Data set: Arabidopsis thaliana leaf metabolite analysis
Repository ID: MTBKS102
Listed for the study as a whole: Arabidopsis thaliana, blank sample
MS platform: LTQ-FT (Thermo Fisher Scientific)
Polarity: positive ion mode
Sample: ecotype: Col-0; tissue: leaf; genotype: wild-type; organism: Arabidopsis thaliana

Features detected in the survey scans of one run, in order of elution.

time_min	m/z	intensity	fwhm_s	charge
17.04	240.050	2.2e4	6	-
17.04	1120.728	1.7e4	16	-
17.04	310.000	1.2e4	4	-
17.04	611.286	9.8e3	19	-
17.04	607.265	8.4e3	6	-
17.06	1140.656	1.2e4	19	-
17.06	1101.641	8.0e3	12	-
17.07	249.206	1.7e4	6	-
17.07	271.188	1.0e4	21	-
17.07	311.001	7.8e3	11	-
17.09	540.612	1.3e4	11	-
17.13	384.115	2.4e4	7	-
17.13	236.184	2.1e4	12	-
17.13	249.206	1.6e4	4	-
17.18	810.386	7.5e3	20	-
17.27	249.206	1.9e4	7	-
17.32	953.425	1.2e4	5	-
17.33	249.206	1.8e4	4	-
17.41	1146.754	1.2e4	26	-
17.41	609.263	9.0e3	42	-
17.41	810.387	8.8e3	6	-
17.42	377.041	1.7e4	25	-
17.42	249.207	1.2e4	6	-
17.42	1101.644	4.6e3	9	-
17.45	415.121	1.1e4	11	-
17.49	311.996	1.7e4	6	-
17.52	810.387	9.4e3	14	-
17.55	1140.655	1.3e4	24	-
17.58	1101.644	8.4e3	16	-
17.59	1120.727	1.2e4	21	-
17.62	271.188	1.4e4	17	-
17.65	1102.644	5.7e3	9	-
17.68	309.004	1.0e4	24	-
17.68	810.887	6.4e3	23	-
17.75	249.206	2.1e4	28	-
17.76	540.611	1.5e4	6	-
17.78	432.245	3.3e4	6	-
17.78	310.000	1.5e4	9	-
17.79	378.039	1.4e4	11	-
17.79	311.001	1.1e4	10	-
17.84	667.740	2.8e4	16	-
17.84	834.673	2.7e4	12	2
17.84	1140.655	1.3e4	14	-
17.85	557.286	2.5e4	6	-
17.87	556.617	3.7e4	9	2
17.87	668.541	1.7e4	16	-
17.87	378.028	9.2e3	13	-
17.88	236.184	3.0e4	19	-
17.88	311.995	2.2e4	5	-
17.88	379.038	2.0e4	6	-
17.90	834.924	3.0e4	10	-
17.91	557.453	1.1e4	6	-
17.91	271.188	1.0e4	10	-
17.91	540.947	6.8e3	11	-
17.96	953.434	1.4e4	15	-
17.99	556.792	6.3e3	4	-
18.01	376.042	1.7e4	18	-
18.04	249.206	1.8e4	5	-
18.05	1140.653	1.4e4	13	-
18.07	236.184	2.9e4	6	-
18.08	311.995	2.0e4	8	-
18.08	1120.729	1.2e4	12	-
18.13	314.181	3.3e4	8	-
18.13	249.206	2.0e4	6	-
18.13	1146.753	1.6e4	50	-
18.13	1125.631	6.2e3	11	-
18.16	271.188	1.1e4	20	-
18.19	309.004	9.4e3	18	-
18.21	249.206	1.8e4	12	-
18.22	309.993	6.6e3	11	-
18.24	377.041	1.8e4	28	-
18.24	308.003	1.4e4	7	-
18.24	1147.757	1.2e4	12	-
18.24	810.886	7.0e3	8	-
18.24	400.150	6.0e3	10	-
18.25	380.032	3.4e4	28	-
18.25	235.178	1.9e4	40	-
18.31	380.034	1.3e4	7	-
18.34	311.001	1.0e4	5	-
18.36	518.049	1.5e4	8	-
18.36	309.004	8.9e3	17	-
18.36	378.028	7.0e3	12	-
18.37	497.129	2.9e4	8	-
18.37	559.076	1.4e4	7	-
18.40	309.999	3.2e4	9	-
18.40	534.022	1.1e4	6	-
18.42	502.084	2.1e4	8	-
18.43	540.611	1.1e4	18	-
18.46	376.042	1.7e4	18	-
18.46	607.264	8.1e3	7	-
18.54	540.612	9.3e3	6	-
18.62	1120.727	1.8e4	18	-
18.62	1140.655	1.1e4	20	-
18.62	311.001	7.7e3	6	-
18.63	376.041	1.4e4	20	-
18.63	810.888	9.7e3	15	-
18.68	355.114	2.4e4	6	-
18.69	611.287	8.6e3	14	-
18.71	309.992	9.1e3	15	-
18.74	271.188	1.5e4	14	-
18.80	311.995	2.4e4	21	-
18.80	311.001	1.8e4	5	-
18.82	376.031	5.6e3	22	-
18.88	1140.654	1.1e4	10	-
18.88	609.263	8.5e3	24	-
18.91	298.097	1.8e4	5	-
18.97	540.947	1.6e4	4	-
18.99	309.004	1.2e4	7	-
19.00	611.288	8.3e3	8	-
19.02	540.612	1.1e4	8	-
19.02	730.167	9.6e3	6	-
19.06	1139.652	2.3e4	11	-
19.06	511.259	2.0e4	16	-
19.06	715.962	1.9e4	24	-
19.06	1101.642	7.7e3	33	-
19.08	235.183	3.3e4	6	-
19.08	540.946	9.8e3	8	-
19.12	715.761	4.2e4	18	-
19.12	893.949	3.4e4	16	-
19.12	894.199	2.8e4	11	-
19.12	249.206	2.3e4	25	-
19.14	596.134	3.5e4	17	-
19.14	893.696	1.5e4	8	-
19.17	511.402	2.4e4	6	-
19.17	235.177	2.2e4	4	-
19.17	953.416	1.6e4	5	-
19.17	609.263	8.1e3	28	-
19.17	609.303	6.0e3	9	-
19.18	715.160	3.3e4	18	-
19.23	596.803	2.4e4	21	-
19.25	511.116	1.3e4	8	-
19.26	894.449	3.1e4	19	-
19.29	811.918	2.3e4	5	-
19.34	1140.655	1.1e4	17	-
19.38	308.002	3.9e4	4	-
19.43	540.612	1.2e4	26	-
19.44	311.995	2.5e4	7	-
19.44	379.038	1.8e4	80	-
19.44	376.042	1.5e4	11	-
19.50	380.035	1.2e4	12	-
19.52	609.292	1.3e4	9	-
19.54	810.886	1.1e4	15	-
19.55	1101.643	7.4e3	15	1
19.55	1125.630	6.5e3	6	-
19.55	376.031	6.3e3	16	-
19.57	1118.664	5.2e3	5	-
19.58	392.149	1.5e4	8	-
19.61	1146.754	1.5e4	16	1
19.61	342.176	1.5e4	4	-
19.63	378.039	1.1e4	7	-
19.63	810.387	1.1e4	30	-
19.66	1140.655	1.3e4	11	-
19.67	347.131	2.5e4	6	-
19.69	342.176	3.9e4	7	-
19.72	611.287	1.5e4	11	-
19.73	249.206	1.7e4	18	-
19.75	609.264	5.9e3	5	-
19.78	1125.630	8.2e3	7	-
19.83	376.041	1.5e4	28	-
19.84	810.885	8.3e3	12	-
19.90	540.947	2.0e4	8	-
19.93	310.001	1.3e4	7	-
19.95	648.134	3.1e4	12	-
19.96	271.188	1.3e4	44	-
20.01	249.206	2.0e4	8	-
20.04	1146.755	1.3e4	6	-
20.10	236.184	3.1e4	26	-
20.10	277.166	2.6e4	8	-
20.10	309.992	5.5e3	7	-
20.18	1101.641	7.3e3	26	-
20.19	1126.687	2.9e4	41	-
20.19	1140.655	1.4e4	22	-
20.19	810.385	8.8e3	7	-
20.19	1104.707	8.2e3	7	-
20.22	235.182	2.8e4	6	-
20.24	249.206	1.8e4	4	-
20.30	818.411	6.3e3	6	-
20.32	249.206	1.8e4	25	-
20.32	1125.629	7.6e3	8	-
20.33	412.737	2.2e4	6	-
20.35	412.486	3.0e4	7	-
20.36	549.645	2.6e4	6	3
20.36	377.041	2.0e4	23	-
20.36	376.042	1.6e4	8	-
20.39	610.294	9.3e3	8	-
20.41	308.003	1.2e4	12	-
20.44	271.188	1.4e4	14	-
20.47	609.264	7.4e3	9	-
20.50	611.287	1.2e4	12	-
20.50	309.004	1.1e4	28	-
20.51	570.325	8.3e3	14	-
20.65	1124.779	7.9e3	11	-
20.73	376.031	1.2e4	14	-
20.73	1102.748	8.4e3	7	-
20.74	573.324	3.1e4	5	-
20.74	609.291	1.4e4	17	-
20.74	1104.703	1.2e4	5	-
20.76	430.245	2.3e4	7	-
20.76	249.206	2.0e4	19	-
20.76	609.264	8.5e3	42	-
